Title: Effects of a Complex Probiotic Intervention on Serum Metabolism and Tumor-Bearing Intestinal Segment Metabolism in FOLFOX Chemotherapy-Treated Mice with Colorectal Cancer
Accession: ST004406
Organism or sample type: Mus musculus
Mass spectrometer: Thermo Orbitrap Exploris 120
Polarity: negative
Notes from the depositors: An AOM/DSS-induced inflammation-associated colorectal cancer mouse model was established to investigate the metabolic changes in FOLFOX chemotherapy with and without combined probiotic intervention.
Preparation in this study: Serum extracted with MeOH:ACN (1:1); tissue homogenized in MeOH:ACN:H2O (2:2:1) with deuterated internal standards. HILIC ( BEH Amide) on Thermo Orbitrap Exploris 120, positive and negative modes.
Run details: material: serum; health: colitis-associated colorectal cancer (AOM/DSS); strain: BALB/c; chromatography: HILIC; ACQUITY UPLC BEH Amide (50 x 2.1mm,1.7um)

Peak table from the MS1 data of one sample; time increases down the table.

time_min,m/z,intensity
0.50,862.478,8.3e5
0.50,78.922,7.4e5
0.50,900.630,5.9e5
0.50,140.986,4.8e5
0.50,380.097,4.0e5
0.50,197.042,3.7e5
0.50,884.478,3.7e5
0.50,451.377,3.4e5
0.50,222.764,3.4e5
0.50,789.609,3.4e5
0.50,527.408,3.0e5
0.50,393.299,2.9e5
0.50,156.045,2.0e5
0.51,423.237,1.7e6
0.51,258.963,1.3e6
0.51,496.272,9.0e5
0.51,473.362,8.7e5
0.51,869.671,7.5e5
0.51,228.953,3.6e5
0.51,874.610,3.4e5
0.51,208.064,3.1e5
0.51,163.112,2.9e5
0.51,210.007,2.3e5
0.51,229.180,1.9e5
0.52,217.002,1.0e6
0.52,821.563,8.1e5
0.52,846.575,6.6e5
0.52,125.035,6.5e5
0.52,531.298,5.4e5
0.52,119.016,4.8e5
0.52,172.957,4.5e5
0.52,759.564,2.8e5
0.52,201.024,2.6e5
0.53,156.990,7.1e5
0.53,714.548,6.1e5
0.53,926.607,4.8e5
0.53,429.284,2.8e5
0.53,227.164,2.6e5
0.53,167.851,2.5e5
0.53,741.507,2.5e5
0.53,127.076,2.4e5
0.53,83.013,2.2e5
0.54,101.024,1.9e6
0.54,874.595,9.2e5
0.54,164.035,9.0e5
0.54,215.164,8.4e5
0.54,159.102,7.2e5
0.54,129.019,6.2e5
0.54,295.154,5.3e5
0.54,653.508,4.9e5
0.54,227.128,4.0e5
0.54,225.112,3.9e5
0.54,317.098,3.3e5
0.54,169.849,3.3e5
0.54,914.504,3.1e5
0.55,895.577,1.7e6
0.55,147.029,1.1e6
0.55,151.051,1.1e6
0.55,293.086,7.5e5
0.55,209.081,5.8e5
0.55,914.581,5.2e5
0.55,196.010,4.3e5
0.55,912.508,3.8e5
0.55,178.050,2.8e5
0.55,233.154,2.6e5
0.55,986.627,2.6e5
0.56,99.179,1.7e6
0.56,99.290,9.4e5
0.56,967.597,7.6e5
0.56,161.045,7.2e5
0.56,945.609,7.0e5
0.56,180.033,6.5e5
0.56,89.175,6.1e5
0.56,96.735,5.4e5
0.56,307.201,5.0e5
0.56,89.286,3.5e5
0.57,96.175,1.8e6
0.57,832.617,1.8e6
0.57,86.172,1.6e6
0.57,952.587,1.6e6
0.57,788.557,1.3e6
0.57,790.577,1.0e6
0.57,201.112,8.6e5
0.57,523.253,7.5e5
0.57,85.836,7.1e5
0.57,834.634,7.0e5
0.57,89.399,6.7e5
0.57,798.541,5.4e5
0.57,431.191,5.4e5
0.57,175.097,5.0e5
0.57,89.510,3.7e5
0.58,926.570,1.8e6
0.58,86.284,1.6e6
0.58,365.195,1.5e6
0.58,90.730,1.5e6
0.58,83.505,1.3e6
0.58,577.481,1.3e6
0.58,954.602,1.2e6
0.58,862.555,9.5e5
0.58,958.633,9.4e5
0.58,228.159,8.9e5
0.58,86.508,8.8e5
0.58,86.396,7.4e5
0.58,336.147,7.1e5
0.58,939.568,7.0e5
0.58,537.414,6.3e5
0.58,262.144,6.2e5
0.58,145.086,6.2e5
0.58,267.071,6.1e5
0.58,593.476,6.0e5
0.58,150.063,5.6e5
0.58,982.634,5.4e5
0.58,573.450,5.1e5
0.58,969.613,4.5e5
0.58,465.357,4.3e5
0.58,86.620,3.7e5
0.58,547.434,3.7e5
0.58,187.097,2.6e5
0.59,575.466,1.6e6
0.59,788.517,1.6e6
0.59,930.602,1.5e6
0.59,83.170,1.5e6
0.59,93.621,1.4e6
0.59,80.391,1.4e6
0.59,744.494,1.3e6
0.59,519.404,1.2e6
0.59,766.571,1.1e6
0.59,786.504,1.0e6
0.59,758.508,1.0e6
0.59,83.618,9.0e5
0.59,93.733,8.7e5
0.59,578.484,8.3e5
0.59,579.497,8.1e5
0.59,535.399,7.1e5
0.59,849.587,7.0e5
0.59,86.732,6.9e5
0.59,83.281,6.5e5
0.59,83.729,4.7e5
0.59,941.582,4.1e5
0.59,86.844,3.8e5
0.59,589.445,3.2e5
0.59,265.107,3.1e5
0.59,364.178,2.5e5
0.59,563.429,2.3e5
0.61,694.479,1.7e6
0.61,301.103,1.3e6
0.61,80.503,7.9e5
0.61,397.330,7.1e5
0.61,551.466,5.1e5
0.61,421.331,4.5e5
0.62,90.955,1.9e6
0.62,91.066,1.0e6
0.62,327.107,7.9e5
0.62,343.102,7.7e5
0.62,794.530,7.4e5
0.62,204.145,4.0e5
0.63,799.556,1.1e6
0.63,145.050,7.8e5
0.63,194.048,4.0e5
0.64,876.556,1.6e6
0.64,670.479,1.6e6
0.64,904.588,1.5e6
0.64,80.727,8.7e5
0.64,903.575,7.3e5
0.64,795.545,5.3e5
0.64,240.159,4.2e5
0.64,80.615,4.1e5
0.64,241.071,3.6e5
0.65,303.232,1.8e6
0.65,686.510,1.6e6
0.65,253.216,1.6e6
0.65,319.226,1.6e6
0.65,82.504,1.6e6
0.65,283.190,1.6e6
0.65,906.605,1.5e6
0.65,327.232,1.5e6
0.65,784.618,1.3e6
0.65,359.185,1.3e6
0.65,188.071,1.3e6
0.65,770.565,1.3e6
0.65,142.060,1.3e6
0.65,277.216,1.3e6
0.65,507.222,1.3e6
0.65,335.222,1.2e6
0.65,329.232,1.2e6
0.65,920.581,1.2e6
0.65,266.139,1.2e6
0.65,77.612,1.1e6
0.65,892.552,1.1e6
0.65,80.951,1.1e6
0.65,161.998,1.1e6
0.65,776.522,1.1e6
0.65,674.510,9.9e5
0.65,252.160,9.8e5
0.65,521.420,9.4e5
0.65,79.390,8.2e5
0.65,153.019,8.0e5
0.65,894.565,7.8e5
0.65,501.298,7.2e5
0.65,77.836,7.0e5
